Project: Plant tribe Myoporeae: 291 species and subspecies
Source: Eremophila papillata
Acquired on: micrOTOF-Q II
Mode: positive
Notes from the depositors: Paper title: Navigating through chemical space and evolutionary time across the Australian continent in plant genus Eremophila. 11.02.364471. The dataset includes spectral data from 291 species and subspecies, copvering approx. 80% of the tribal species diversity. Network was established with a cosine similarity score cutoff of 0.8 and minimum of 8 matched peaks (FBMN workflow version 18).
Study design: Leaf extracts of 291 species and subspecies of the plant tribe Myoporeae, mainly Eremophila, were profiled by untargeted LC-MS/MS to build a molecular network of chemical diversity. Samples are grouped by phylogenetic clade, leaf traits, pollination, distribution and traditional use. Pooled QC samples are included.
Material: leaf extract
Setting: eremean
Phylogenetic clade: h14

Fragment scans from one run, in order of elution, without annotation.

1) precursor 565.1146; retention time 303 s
379.0814 -> I=352
409.0905 -> I=824
427.1029 -> I=1000
428.1015 -> I=252
445.1088 -> I=245
481.1134 -> I=270
499.1222 -> I=340
511.1233 -> I=624
529.1314 -> I=491
547.1511 -> I=385

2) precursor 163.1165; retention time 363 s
63.0218 -> I=49
77.0381 -> I=170
79.0538 -> I=67
89.0386 -> I=1000
90.0446 -> I=84
107.0484 -> I=73
117.0349 -> I=210
135.0451 -> I=125

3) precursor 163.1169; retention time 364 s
63.0225 -> I=57
77.0399 -> I=88
79.0526 -> I=112
80.0575 -> I=64
89.0384 -> I=1000
90.0401 -> I=146
107.0481 -> I=83
117.0325 -> I=317
135.0447 -> I=131

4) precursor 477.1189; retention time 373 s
163.0385 -> I=1000
164.0428 -> I=84
181.0484 -> I=63
317.0654 -> I=140
325.0908 -> I=152

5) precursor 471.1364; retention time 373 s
71.0497 -> I=74
85.0248 -> I=101
129.0520 -> I=49
163.0392 -> I=1000
164.0441 -> I=114
177.0496 -> I=53
181.0470 -> I=101
325.0862 -> I=48

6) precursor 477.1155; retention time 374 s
97.0285 -> I=43
153.0543 -> I=80
163.0395 -> I=1000
164.0444 -> I=96
181.0450 -> I=41
317.0651 -> I=237
325.0902 -> I=131
326.0975 -> I=49

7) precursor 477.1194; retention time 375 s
163.0390 -> I=1000
164.0440 -> I=80
307.0867 -> I=78
317.0650 -> I=135
325.0964 -> I=109

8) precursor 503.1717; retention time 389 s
85.0279 -> I=268
137.0580 -> I=1000
163.0383 -> I=91
163.0767 -> I=152
175.0731 -> I=508
176.0774 -> I=95
199.0759 -> I=186
251.1000 -> I=186
311.1240 -> I=440
323.1253 -> I=265

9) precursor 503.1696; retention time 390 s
85.0274 -> I=187
137.0599 -> I=1000
161.0580 -> I=162
175.0747 -> I=555
199.0746 -> I=156
279.1028 -> I=128
291.1046 -> I=132
292.1036 -> I=143
311.1243 -> I=360
323.1274 -> I=241

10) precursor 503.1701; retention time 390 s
85.0272 -> I=224
137.0597 -> I=1000
161.0603 -> I=205
163.0734 -> I=151
175.0741 -> I=488
199.0710 -> I=150
279.1066 -> I=122
291.0997 -> I=205
311.1307 -> I=285
323.1236 -> I=322

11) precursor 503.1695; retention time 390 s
85.0260 -> I=233
137.0601 -> I=1000
161.0590 -> I=156
175.0768 -> I=542
199.0782 -> I=185
279.0962 -> I=249
291.1018 -> I=269
292.1083 -> I=220
311.1268 -> I=548
323.1305 -> I=293

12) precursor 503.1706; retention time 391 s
85.0281 -> I=216
97.0308 -> I=130
137.0607 -> I=1000
138.0602 -> I=157
161.0602 -> I=123
163.0751 -> I=133
175.0760 -> I=502
199.0725 -> I=210
311.1279 -> I=280
323.1290 -> I=251

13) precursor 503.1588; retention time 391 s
85.0287 -> I=271
127.0373 -> I=179
137.0593 -> I=1000
161.0623 -> I=165
175.0776 -> I=427
279.1012 -> I=125
291.1055 -> I=209
311.1293 -> I=275
312.1324 -> I=125
323.1277 -> I=400

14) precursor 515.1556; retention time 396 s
127.0388 -> I=42
145.0263 -> I=100
177.0547 -> I=1000
178.0554 -> I=152
321.1061 -> I=44

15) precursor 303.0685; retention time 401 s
68.9964 -> I=229
161.0970 -> I=357
187.0740 -> I=180
213.0924 -> I=854
215.0705 -> I=384
239.0960 -> I=167
243.0640 -> I=215
257.0790 -> I=1000
258.0919 -> I=177
283.0585 -> I=222

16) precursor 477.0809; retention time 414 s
149.1015 -> I=46
163.0359 -> I=113
301.0699 -> I=1000
302.0710 -> I=167

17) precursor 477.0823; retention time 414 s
163.0360 -> I=138
298.2138 -> I=48
301.0723 -> I=1000
302.0748 -> I=283

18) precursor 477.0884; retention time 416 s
142.0918 -> I=41
301.0709 -> I=1000
302.0769 -> I=123

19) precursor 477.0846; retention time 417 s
163.0418 -> I=127
301.0702 -> I=1000
302.0727 -> I=197

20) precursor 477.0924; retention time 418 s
163.0392 -> I=111
301.0697 -> I=1000
302.0724 -> I=160

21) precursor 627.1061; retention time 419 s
141.0922 -> I=44
163.0382 -> I=1000
164.0419 -> I=94
181.0421 -> I=46
303.0494 -> I=133
304.0407 -> I=44
307.0810 -> I=113
325.0898 -> I=95

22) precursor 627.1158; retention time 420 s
163.0396 -> I=1000
164.0408 -> I=100
303.0473 -> I=252
307.0699 -> I=133
309.1532 -> I=58
325.0963 -> I=109
351.2390 -> I=54
415.1788 -> I=61

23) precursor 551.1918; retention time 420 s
137.0623 -> I=68
163.0386 -> I=1000
181.0484 -> I=122
193.1039 -> I=57
307.1346 -> I=48
308.0744 -> I=48
325.0888 -> I=154

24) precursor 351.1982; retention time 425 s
161.0952 -> I=328
187.0763 -> I=204
187.1098 -> I=172
189.0938 -> I=138
191.0710 -> I=204
201.1265 -> I=140
205.0846 -> I=1000
231.1065 -> I=135
245.1129 -> I=144
315.1955 -> I=207

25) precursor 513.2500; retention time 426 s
191.0699 -> I=103
205.0844 -> I=815
206.0903 -> I=96
231.1032 -> I=87
271.2007 -> I=91
297.1851 -> I=92
315.1929 -> I=1000
316.1992 -> I=212
333.2072 -> I=323
334.2095 -> I=103

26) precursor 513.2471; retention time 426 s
191.0698 -> I=103
205.0863 -> I=708
206.0910 -> I=119
245.1168 -> I=76
259.1329 -> I=101
297.1933 -> I=81
315.1956 -> I=1000
316.2036 -> I=223
333.2078 -> I=289
334.2062 -> I=112

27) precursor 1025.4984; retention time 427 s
205.0873 -> I=51
315.1973 -> I=66
333.2051 -> I=203
334.2183 -> I=64
351.2153 -> I=1000
352.2182 -> I=193
353.2765 -> I=42
513.2648 -> I=107
514.2784 -> I=61

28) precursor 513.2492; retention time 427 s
191.0690 -> I=157
205.0853 -> I=902
206.0865 -> I=120
231.1007 -> I=102
271.2072 -> I=116
297.1841 -> I=83
315.1935 -> I=1000
316.1992 -> I=252
333.2094 -> I=300
334.2079 -> I=126

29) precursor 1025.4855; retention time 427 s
315.1964 -> I=178
333.2054 -> I=271
334.2101 -> I=67
351.2170 -> I=1000
352.2179 -> I=255
353.2362 -> I=46
513.2659 -> I=116
514.2810 -> I=42

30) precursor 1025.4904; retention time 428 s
205.0800 -> I=40
313.1981 -> I=44
315.1980 -> I=137
333.2059 -> I=206
351.2178 -> I=1000
352.2182 -> I=170
353.2090 -> I=69
513.2730 -> I=206
514.2628 -> I=60

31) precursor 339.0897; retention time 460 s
69.0808 -> I=49
97.0284 -> I=78
117.0347 -> I=51
119.0607 -> I=53
123.0430 -> I=48
145.0263 -> I=348
149.0528 -> I=80
177.0531 -> I=1000
178.0600 -> I=126
303.1223 -> I=46

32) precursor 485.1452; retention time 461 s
71.0505 -> I=251
85.0271 -> I=409
97.0225 -> I=98
129.0539 -> I=346
147.0681 -> I=173
177.0564 -> I=1000
178.0590 -> I=143
179.0749 -> I=83
233.0840 -> I=68
339.1000 -> I=103

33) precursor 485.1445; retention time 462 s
71.0488 -> I=246
85.0266 -> I=266
127.0400 -> I=66
129.0545 -> I=140
147.0609 -> I=84
177.0532 -> I=1000
178.0577 -> I=118
179.0707 -> I=85
233.0675 -> I=66
339.1040 -> I=70

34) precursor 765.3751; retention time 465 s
127.1181 -> I=85
207.0611 -> I=51
329.1782 -> I=192
330.1741 -> I=79
347.1846 -> I=1000
348.1865 -> I=352

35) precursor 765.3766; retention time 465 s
109.0988 -> I=123
127.1113 -> I=116
207.0675 -> I=95
221.0918 -> I=40
329.1739 -> I=326
330.1722 -> I=68
347.1844 -> I=1000
348.1932 -> I=245
349.1872 -> I=45

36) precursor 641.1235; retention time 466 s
145.0274 -> I=128
177.0573 -> I=1000
178.0597 -> I=161
181.0326 -> I=42
303.0427 -> I=110
304.0846 -> I=91
321.0965 -> I=93
339.1025 -> I=85
340.1107 -> I=50

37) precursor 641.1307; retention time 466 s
145.0287 -> I=47
177.0540 -> I=1000
178.0569 -> I=173
303.0532 -> I=208
321.0981 -> I=110
321.1429 -> I=42
339.1073 -> I=112

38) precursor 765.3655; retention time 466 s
127.1164 -> I=93
207.0641 -> I=55
319.1914 -> I=72
329.1731 -> I=224
330.1789 -> I=65
347.1870 -> I=1000
348.1919 -> I=197
365.2014 -> I=53

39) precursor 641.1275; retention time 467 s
127.0501 -> I=65
145.0307 -> I=73
177.0556 -> I=1000
178.0591 -> I=116
303.0463 -> I=167
321.0985 -> I=87
339.1060 -> I=102

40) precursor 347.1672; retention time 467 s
71.0490 -> I=159
109.0992 -> I=178
127.1136 -> I=150
189.0554 -> I=768
203.0758 -> I=182
207.0656 -> I=325
243.1041 -> I=163
311.1638 -> I=272
329.1732 -> I=1000
330.1744 -> I=191

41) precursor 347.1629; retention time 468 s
109.1003 -> I=150
189.0535 -> I=928
190.0563 -> I=142
203.0673 -> I=262
207.0642 -> I=497
231.0993 -> I=148
255.0964 -> I=165
311.1629 -> I=348
329.1775 -> I=1000
330.1793 -> I=230

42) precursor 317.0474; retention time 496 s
69.0711 -> I=54
159.0916 -> I=51
213.1279 -> I=66
214.1502 -> I=59
225.1223 -> I=57
229.1254 -> I=50
281.1914 -> I=72
302.0390 -> I=1000
303.0454 -> I=121
304.0348 -> I=53

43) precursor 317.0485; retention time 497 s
168.0078 -> I=41
302.0419 -> I=1000
303.0491 -> I=131

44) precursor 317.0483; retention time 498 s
168.0058 -> I=49
302.0424 -> I=1000
303.0417 -> I=188

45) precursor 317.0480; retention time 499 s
302.0406 -> I=1000
303.0432 -> I=170

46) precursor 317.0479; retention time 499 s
302.0415 -> I=1000
303.0451 -> I=138

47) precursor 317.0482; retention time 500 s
302.0420 -> I=1000
303.0452 -> I=127

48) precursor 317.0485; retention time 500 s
302.0416 -> I=1000
303.0457 -> I=141

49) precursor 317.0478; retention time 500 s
302.0423 -> I=1000
303.0436 -> I=132

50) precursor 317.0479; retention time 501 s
302.0411 -> I=1000
303.0447 -> I=143

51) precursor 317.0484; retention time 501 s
302.0421 -> I=1000
303.0439 -> I=139

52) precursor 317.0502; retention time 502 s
302.0419 -> I=1000
303.0451 -> I=149

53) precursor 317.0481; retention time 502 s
302.0417 -> I=1000
303.0450 -> I=150

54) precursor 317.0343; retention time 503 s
302.0423 -> I=1000
303.0434 -> I=172

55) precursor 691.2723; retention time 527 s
163.0399 -> I=1000
164.0358 -> I=78
164.0942 -> I=46
181.0492 -> I=70
299.2120 -> I=75
313.1881 -> I=56
325.0895 -> I=266
326.0824 -> I=87
331.1971 -> I=106
331.2694 -> I=50

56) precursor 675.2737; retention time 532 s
163.0392 -> I=1000
164.0390 -> I=127
181.0444 -> I=89
205.0938 -> I=48
307.0924 -> I=51
315.1978 -> I=61
325.0878 -> I=193

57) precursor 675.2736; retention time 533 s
163.0377 -> I=1000
164.0435 -> I=123
215.1763 -> I=41
315.1895 -> I=86
325.0857 -> I=192
326.0918 -> I=66

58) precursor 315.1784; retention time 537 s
95.0858 -> I=230
121.0625 -> I=137
161.0961 -> I=1000
162.0981 -> I=125
171.0769 -> I=125
173.1026 -> I=124
175.1102 -> I=408
176.1173 -> I=108
267.1662 -> I=131
277.1592 -> I=117

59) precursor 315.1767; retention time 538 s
95.0854 -> I=247
161.0960 -> I=1000
162.1003 -> I=126
173.0979 -> I=168
175.1116 -> I=334
199.1131 -> I=105
211.1166 -> I=102
225.1250 -> I=86
267.1784 -> I=185
278.1636 -> I=160

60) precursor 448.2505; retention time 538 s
70.0646 -> I=637
231.1024 -> I=239
261.1363 -> I=188
341.2252 -> I=232
353.2043 -> I=201
370.2451 -> I=350
371.2183 -> I=430
388.2520 -> I=1000
389.2600 -> I=284
390.2506 -> I=296
